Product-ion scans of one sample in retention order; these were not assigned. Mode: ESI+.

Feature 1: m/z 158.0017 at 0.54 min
m/z 78.9967: 8 | 84.9592: 2 | 97.0069: 39 | 106.9912: 42 | 120.0228: 2 | 125.0016: 100 | 130.0069: 3 | 148.0173: 6 | 158.0016: 2.

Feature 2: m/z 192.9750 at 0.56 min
m/z 100.0236: 2 | 101.0244: 4 | 106.0033: 2 | 107.9591: 100 | 111.0087: 2 | 125.9695: 3 | 128.0184: 14 | 129.0193: 38 | 146.0288: 4 | 147.0298: 9 | 151.9486: 24 | 152.0355: 4 | 169.9591: 25 | 192.9751: 5.

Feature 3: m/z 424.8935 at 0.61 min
m/z 90.9761: 100 | 158.9630: 2 | 220.9332: 83 | 288.9200: 50 | 360.8499: 3.

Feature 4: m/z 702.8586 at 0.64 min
m/z 90.9760: 38 | 158.9630: 48 | 226.9501: 100 | 294.9368: 5 | 362.9240: 22 | 430.9110: 6.

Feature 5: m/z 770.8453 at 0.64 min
m/z 90.9760: 32 | 158.9630: 45 | 226.9499: 100 | 294.9375: 4 | 362.9241: 25 | 430.9106: 16.

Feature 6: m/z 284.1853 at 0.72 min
m/z 80.9475: 27 | 82.9443: 7 | 89.0595: 5 | 96.0804: 6 | 107.9666: 5 | 115.0554: 41 | 124.8966: 4 | 133.0654: 7 | 159.0809: 34 | 164.1538: 5 | 203.1070: 55 | 208.1317: 11 | 210.1283: 7 | 221.1177: 48 | 226.1423: 100 | 242.9439: 6 | 248.1625: 8 | 248.2067: 4 | 266.1729: 10 | 284.1883: 67.

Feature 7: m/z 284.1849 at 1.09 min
m/z 115.0553: 9 | 152.0555: 3 | 159.0812: 7 | 190.1215: 2 | 203.1069: 12 | 208.1314: 7 | 221.1177: 9 | 226.1423: 100 | 284.1837: 42.

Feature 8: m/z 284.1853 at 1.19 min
m/z 89.0400: 4 | 115.0553: 28 | 121.9653: 3 | 133.0660: 8 | 152.0560: 6 | 159.0812: 25 | 190.1212: 6 | 203.1071: 42 | 208.1319: 23 | 221.1177: 34 | 226.1422: 100 | 234.1477: 2 | 252.1578: 3 | 266.1724: 4 | 284.1839: 55.

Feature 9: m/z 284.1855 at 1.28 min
m/z 84.9591: 5 | 87.9843: 4 | 88.0751: 5 | 89.0400: 10 | 89.0588: 5 | 111.0780: 4 | 115.0554: 78 | 121.9657: 6 | 133.0659: 16 | 152.0557: 7 | 159.0812: 58 | 190.1212: 5 | 203.1071: 100 | 208.1317: 30 | 221.1176: 83 | 226.1427: 51 | 239.1478: 5 | 248.0316: 6 | 252.1562: 5 | 266.1725: 6 | 284.1844: 72.

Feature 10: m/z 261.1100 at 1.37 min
m/z 84.9593: 6 | 149.0226: 2 | 166.9446: 5 | 181.9173: 2 | 184.9554: 9 | 186.9341: 2 | 194.9396: 28 | 197.1273: 2 | 198.9195: 1 | 201.9212: 2 | 202.9288: 2 | 202.9640: 2 | 212.9500: 18 | 214.9504: 1 | 217.1031: 5 | 217.9558: 9 | 219.8960: 4 | 220.9671: 2 | 222.9700: 3 | 235.9663: 2 | 237.9070: 36 | 237.9943: 1 | 240.9807: 3 | 243.0998: 16 | 243.1246: 2 | 243.1331: 2 | 255.9179: 9 | 261.1099: 100.

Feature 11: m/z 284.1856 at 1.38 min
m/z 89.0401: 7 | 115.0555: 80 | 121.9657: 7 | 133.0661: 18 | 159.0813: 59 | 177.0893: 5 | 200.0460: 6 | 203.1069: 100 | 208.1321: 6 | 215.0223: 5 | 221.1179: 83 | 226.1429: 19 | 237.9076: 5 | 241.8417: 5 | 266.1738: 6 | 284.1843: 57.

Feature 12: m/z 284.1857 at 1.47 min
m/z 84.9591: 5 | 89.0592: 9 | 115.0555: 71 | 121.9308: 5 | 121.9652: 14 | 133.0659: 18 | 159.0814: 50 | 179.9928: 5 | 183.8958: 5 | 203.1073: 100 | 215.0209: 7 | 221.1179: 83 | 226.1423: 8 | 242.9445: 7 | 248.0337: 7 | 266.1392: 6 | 266.1734: 8 | 284.1840: 51.

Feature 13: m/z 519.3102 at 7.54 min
m/z 93.0693: 1 | 107.0849: 1 | 121.1003: 1 | 214.1576: 10 | 229.1809: 7 | 256.2045: 4 | 324.2665: 2 | 371.2383: 1 | 389.2467: 2 | 429.2793: 4 | 447.2898: 70 | 475.3651: 56 | 483.2023: 1 | 501.2145: 1 | 519.3038: 100.

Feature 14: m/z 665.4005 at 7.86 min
m/z 93.0693: 38 | 95.0485: 45 | 95.0849: 24 | 105.0691: 26 | 107.0849: 38 | 109.0640: 30 | 109.1005: 53 | 119.0846: 30 | 121.0640: 24 | 121.1003: 42 | 123.0794: 27 | 133.1001: 29 | 135.0794: 31 | 137.0950: 24 | 145.1002: 34 | 147.0792: 24 | 149.0952: 32 | 151.0743: 39 | 157.1003: 24 | 161.0951: 29 | 163.1106: 46 | 167.1056: 54 | 181.1212: 30 | 189.1257: 23 | 207.1377: 28 | 221.1537: 24 | 647.3929: 34 | 665.3926: 100.

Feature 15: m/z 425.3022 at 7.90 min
m/z 81.0695: 73 | 83.0850: 41 | 93.0692: 50 | 95.0849: 82 | 105.0691: 43 | 107.0848: 72 | 109.1004: 79 | 111.0796: 30 | 119.0848: 50 | 121.1003: 57 | 123.1160: 63 | 133.1002: 45 | 135.1157: 32 | 145.1001: 47 | 147.1158: 38 | 157.1002: 45 | 159.1158: 39 | 171.1155: 41 | 173.0950: 31 | 173.1313: 30 | 197.1310: 35 | 209.1316: 36 | 211.1473: 31 | 265.1577: 35 | 267.1725: 41 | 389.2821: 41 | 407.2938: 74 | 425.3054: 100.

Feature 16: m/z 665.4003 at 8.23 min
m/z 81.0694: 19 | 93.0692: 22 | 95.0485: 36 | 107.0847: 34 | 109.0641: 25 | 109.1004: 43 | 119.0847: 27 | 121.1003: 39 | 123.0795: 23 | 133.1002: 25 | 135.0795: 19 | 137.0952: 19 | 145.1001: 21 | 149.0952: 26 | 151.0743: 34 | 157.1004: 18 | 161.0950: 23 | 163.1106: 36 | 165.0899: 18 | 167.1056: 38 | 173.0951: 18 | 179.1057: 19 | 181.1211: 21 | 189.1263: 22 | 207.1367: 21 | 221.1518: 25 | 647.3948: 25 | 665.4086: 100.

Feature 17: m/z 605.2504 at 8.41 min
m/z 81.0331: 62 | 81.0694: 65 | 85.0643: 76 | 93.0693: 70 | 95.0486: 51 | 95.0849: 74 | 105.0692: 70 | 107.0849: 60 | 109.0640: 53 | 109.1003: 49 | 111.0795: 40 | 119.0846: 54 | 121.1003: 43 | 123.0796: 49 | 125.0587: 52 | 131.0845: 57 | 133.0638: 46 | 133.1000: 51 | 135.0795: 40 | 143.0849: 49 | 145.0999: 53 | 147.0794: 45 | 151.0743: 100 | 159.1160: 40 | 173.0947: 42 | 193.0846: 56 | 277.1417: 90 | 437.3021: 76.

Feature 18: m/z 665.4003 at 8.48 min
m/z 93.0692: 37 | 95.0485: 48 | 95.0848: 33 | 105.0691: 36 | 107.0848: 60 | 109.0641: 42 | 109.1004: 84 | 119.0847: 53 | 121.1004: 55 | 123.0794: 36 | 133.1003: 46 | 135.0794: 36 | 145.1003: 45 | 147.0794: 29 | 149.0950: 47 | 151.0744: 49 | 157.1002: 29 | 161.0950: 41 | 163.1106: 82 | 165.0900: 30 | 167.1056: 47 | 181.1211: 43 | 189.1260: 39 | 207.1363: 49 | 221.1519: 44 | 233.1524: 30 | 647.3916: 52 | 665.3954: 100.

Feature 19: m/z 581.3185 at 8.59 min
m/z 81.0694: 7 | 85.0643: 52 | 93.0692: 6 | 95.0849: 8 | 105.0694: 6 | 107.0849: 9 | 109.0641: 5 | 109.1007: 7 | 119.0848: 6 | 121.1005: 6 | 125.0952: 10 | 133.1003: 7 | 145.0999: 6 | 149.0953: 6 | 163.1107: 7 | 173.1316: 5 | 377.2640: 14 | 433.2460: 10 | 435.2619: 8 | 461.2401: 18 | 473.3126: 22 | 479.2505: 26 | 499.2910: 5 | 517.3019: 18 | 535.3139: 30 | 545.2974: 16 | 563.3075: 100 | 581.3232: 51.

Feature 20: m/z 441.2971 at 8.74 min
m/z 81.0695: 100 | 83.0851: 49 | 93.0693: 51 | 95.0849: 94 | 105.0691: 44 | 107.0847: 72 | 109.1004: 87 | 119.0847: 46 | 121.1003: 59 | 123.1159: 75 | 131.0846: 33 | 133.1002: 45 | 135.1158: 44 | 137.1315: 41 | 143.0846: 32 | 145.1002: 52 | 147.1157: 34 | 157.1002: 55 | 159.1157: 51 | 161.1315: 33 | 171.1159: 37 | 173.0950: 39 | 197.1312: 34 | 199.1469: 37 | 227.1417: 41 | 405.2721: 50 | 423.2824: 85 | 441.2936: 66.

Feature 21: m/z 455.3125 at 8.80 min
m/z 81.0695: 76 | 83.0850: 45 | 93.0692: 44 | 95.0849: 92 | 97.1005: 34 | 105.0691: 36 | 107.0848: 72 | 109.1004: 100 | 119.0847: 47 | 121.1002: 56 | 123.1159: 48 | 125.0952: 28 | 133.1001: 44 | 135.1158: 49 | 137.1315: 44 | 145.1002: 43 | 147.1158: 38 | 151.1105: 28 | 157.1002: 28 | 159.1157: 39 | 171.1158: 30 | 173.0948: 40 | 173.1312: 30 | 227.1416: 30 | 267.1726: 27 | 419.2906: 30 | 437.2994: 63 | 455.3159: 59.

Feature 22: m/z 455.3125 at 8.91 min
m/z 81.0694: 46 | 83.0850: 22 | 85.1007: 100 | 93.0692: 36 | 95.0848: 50 | 97.1005: 23 | 105.0691: 21 | 107.0847: 50 | 109.1004: 47 | 119.0847: 25 | 121.1003: 34 | 123.1159: 27 | 125.0952: 19 | 127.1108: 20 | 133.1001: 24 | 135.1158: 26 | 137.1315: 24 | 145.1001: 25 | 157.1001: 19 | 159.1158: 22 | 173.0948: 46 | 225.1261: 20 | 227.1416: 24 | 328.2379: 19 | 409.3098: 22 | 419.2924: 24 | 437.3021: 75 | 455.3165: 60.

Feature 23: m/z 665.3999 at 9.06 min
m/z 81.0694: 36 | 93.0693: 47 | 95.0485: 73 | 95.0848: 38 | 105.0692: 34 | 107.0848: 67 | 109.0641: 48 | 109.1005: 100 | 119.0847: 52 | 121.1004: 68 | 123.0795: 36 | 133.1002: 51 | 135.0794: 34 | 145.1000: 40 | 147.0793: 40 | 149.0949: 54 | 151.0743: 64 | 159.1158: 35 | 161.0951: 46 | 163.1105: 67 | 167.1055: 70 | 179.1053: 38 | 181.1210: 57 | 189.1261: 42 | 207.1361: 40 | 221.1518: 52 | 647.3952: 58 | 665.4054: 97.

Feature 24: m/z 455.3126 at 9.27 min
m/z 81.0695: 75 | 83.0851: 38 | 93.0693: 46 | 95.0849: 88 | 97.1005: 37 | 105.0692: 37 | 107.0848: 74 | 109.1005: 81 | 119.0847: 41 | 121.1003: 59 | 123.1159: 49 | 125.0952: 56 | 131.0845: 26 | 133.1003: 47 | 135.1159: 37 | 137.1316: 37 | 145.1002: 45 | 147.1158: 37 | 157.1001: 41 | 159.1158: 43 | 161.1314: 28 | 171.1155: 29 | 173.0949: 33 | 173.1312: 31 | 227.1417: 27 | 419.2919: 43 | 437.3020: 74 | 455.3165: 100.

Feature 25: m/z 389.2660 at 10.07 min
m/z 81.0695: 70 | 83.0851: 14 | 93.0693: 51 | 95.0485: 82 | 95.0849: 36 | 105.0692: 31 | 107.0848: 47 | 109.0641: 43 | 109.1004: 59 | 119.0847: 26 | 121.0640: 15 | 121.1003: 50 | 123.1159: 92 | 127.1108: 42 | 128.1142: 20 | 133.1003: 33 | 135.1158: 36 | 145.1001: 61 | 147.1158: 20 | 151.1107: 100 | 157.1001: 16 | 159.1158: 39 | 161.1314: 15 | 163.1107: 17 | 205.1209: 19 | 251.0455: 14 | 371.2542: 14 | 389.2691: 89.

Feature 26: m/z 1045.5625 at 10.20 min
m/z 105.0693: 5 | 109.1007: 5 | 138.1312: 5 | 195.9910: 5 | 214.9295: 5 | 332.0250: 5 | 371.2346: 7 | 613.3305: 5 | 771.4236: 10 | 995.5164: 18 | 1013.3449: 7 | 1013.5396: 100 | 1045.5638: 69.

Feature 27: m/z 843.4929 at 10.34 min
m/z 146.9807: 13 | 185.1137: 3 | 189.0144: 3 | 203.0425: 2 | 221.0535: 4 | 301.1396: 3 | 321.1416: 14 | 333.1291: 7 | 421.2297: 80 | 445.2528: 100.

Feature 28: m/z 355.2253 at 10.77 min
m/z 130.9763: 9 | 184.0879: 4 | 243.1007: 72 | 355.2269: 100.

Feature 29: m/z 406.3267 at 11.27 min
m/z 95.0848: 3 | 109.1007: 3 | 165.1623: 3 | 283.2615: 21 | 305.2094: 2 | 360.3215: 79 | 406.3293: 100.

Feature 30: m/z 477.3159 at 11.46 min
m/z 81.0696: 1 | 83.0852: 1 | 95.0847: 1 | 103.0382: 1 | 109.1004: 1 | 121.1003: 1 | 151.1105: 1 | 185.1528: 1 | 196.1685: 1 | 209.1136: 28 | 215.0515: 1 | 245.0624: 1 | 275.0725: 1 | 291.1914: 3 | 327.1755: 5 | 357.1871: 1 | 387.1966: 3 | 389.3022: 1 | 417.2062: 3 | 433.3269: 2 | 441.2908: 1 | 447.2166: 5 | 459.3403: 1 | 477.3168: 100.

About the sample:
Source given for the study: environmental samples
Mass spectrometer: Q Exactive
Preparation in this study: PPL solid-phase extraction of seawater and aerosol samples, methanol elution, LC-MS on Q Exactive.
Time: bloom 1
Extract: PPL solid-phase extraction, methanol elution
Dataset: IIN - MART2018 Sea Spray Aerosol
Tags: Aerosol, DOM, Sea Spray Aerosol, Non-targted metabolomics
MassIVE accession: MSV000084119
